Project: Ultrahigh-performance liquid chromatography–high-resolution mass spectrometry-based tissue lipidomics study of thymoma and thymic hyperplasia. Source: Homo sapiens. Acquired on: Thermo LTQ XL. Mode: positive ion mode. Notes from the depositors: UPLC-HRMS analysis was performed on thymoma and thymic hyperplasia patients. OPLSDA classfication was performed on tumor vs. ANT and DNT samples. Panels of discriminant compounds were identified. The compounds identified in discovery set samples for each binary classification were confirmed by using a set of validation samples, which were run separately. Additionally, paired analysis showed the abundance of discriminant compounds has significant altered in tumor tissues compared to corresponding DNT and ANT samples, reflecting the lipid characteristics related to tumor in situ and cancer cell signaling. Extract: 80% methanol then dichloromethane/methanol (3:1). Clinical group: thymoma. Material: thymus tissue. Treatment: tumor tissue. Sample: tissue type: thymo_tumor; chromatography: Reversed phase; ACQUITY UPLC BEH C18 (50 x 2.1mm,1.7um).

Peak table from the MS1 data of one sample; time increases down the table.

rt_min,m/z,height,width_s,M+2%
8.16,734.924,1.8e4,11,-
8.16,740.388,1.7e4,10,-
8.16,214.090,1.3e4,14,-
8.18,198.132,7.5e4,6,-
8.18,736.556,5.4e4,10,-
8.18,735.448,4.1e4,10,-
8.18,840.563,3.7e4,18,-
8.18,735.389,2.1e4,9,-
8.18,735.107,1.3e4,9,-
8.19,734.435,6.9e4,12,-
8.19,752.561,5.6e4,11,-
8.19,734.403,4.4e4,10,-
8.19,761.649,4.0e4,5,-
8.19,733.617,3.3e4,14,-
8.19,429.483,3.1e4,3,-
8.19,200.005,2.6e4,10,-
8.19,734.817,2.6e4,4,-
8.19,734.986,2.1e4,9,-
8.19,734.293,2.1e4,10,-
8.19,763.542,1.7e4,9,-
8.19,198.051,1.7e4,4,-
8.19,664.456,1.6e4,8,-
8.19,166.242,1.6e4,9,-
8.19,802.575,1.6e4,13,-
8.19,736.494,1.5e4,11,-
8.19,315.539,1.4e4,3,-
8.19,735.127,1.3e4,7,-
8.21,734.673,8.1e4,13,-
8.21,734.706,6.3e4,10,-
8.21,734.426,5.8e4,11,-
8.21,734.342,2.3e4,9,-
8.22,734.622,9.5e4,7,-
8.22,186.855,4.1e4,13,-
8.22,734.388,3.6e4,14,-
8.22,734.767,2.9e4,12,-
8.22,735.688,2.2e4,10,-
8.22,734.328,2.2e4,11,-
8.22,186.983,1.7e4,10,-
8.22,767.049,1.6e4,7,-
8.22,190.881,1.2e4,6,-
8.23,734.649,9.8e4,12,14
8.23,760.450,6.6e4,21,-
8.23,761.475,3.3e4,17,-
8.23,761.192,3.0e4,13,-
8.23,761.435,2.9e4,35,-
8.23,734.908,2.1e4,5,-
8.23,186.977,1.9e4,17,-
8.23,760.231,1.8e4,7,-
8.23,524.803,1.3e4,7,-
8.25,166.131,7.9e4,8,-
8.25,760.900,3.1e4,5,-
8.25,760.354,2.6e4,6,-
8.25,753.562,2.4e4,12,-
8.25,966.313,2.4e4,8,-
8.25,283.839,1.3e4,74,-
8.26,761.490,5.4e4,19,-
8.26,760.419,5.1e4,19,-
8.26,761.415,3.1e4,14,-
8.26,761.706,3.1e4,20,-
8.26,761.741,2.3e4,10,-
8.26,198.045,1.8e4,16,-
8.28,760.466,6.7e4,18,-
8.28,760.408,6.2e4,7,-
8.28,198.124,5.6e4,6,-
8.28,760.327,3.7e4,16,-
8.28,760.914,3.5e4,8,-
8.28,761.324,2.8e4,12,-
8.28,761.775,2.7e4,9,-
8.28,798.539,2.5e4,20,-
8.28,761.298,1.8e4,15,-
8.28,760.146,1.7e4,6,-
8.28,766.715,1.6e4,16,-
8.28,763.644,1.4e4,9,-
8.28,764.037,1.3e4,15,-
8.28,755.714,1.2e4,7,-
8.29,190.400,4.0e4,42,-
8.29,760.315,3.1e4,16,-
8.29,760.170,2.7e4,6,-
8.29,760.973,2.7e4,8,-
8.29,761.036,2.1e4,12,-
8.29,760.133,1.8e4,10,-
8.31,761.511,9.4e4,12,-
8.31,760.337,4.0e4,12,-
8.31,760.266,3.4e4,15,-
8.31,760.941,2.5e4,11,-
8.31,761.026,2.2e4,10,-
8.31,761.144,2.2e4,6,-
8.31,564.534,1.9e4,9,-
8.31,761.208,1.8e4,5,-
8.31,760.122,1.7e4,9,-
8.31,238.145,1.2e4,5,-
8.32,190.149,1.0e5,38,-
8.32,168.910,9.8e4,7,-
8.32,761.520,9.8e4,17,-
8.32,169.022,7.3e4,8,-
8.32,759.583,5.8e4,6,-
8.32,761.442,4.3e4,16,-
8.32,760.878,3.9e4,15,-
8.32,190.274,3.6e4,13,-
8.32,760.990,3.2e4,14,-
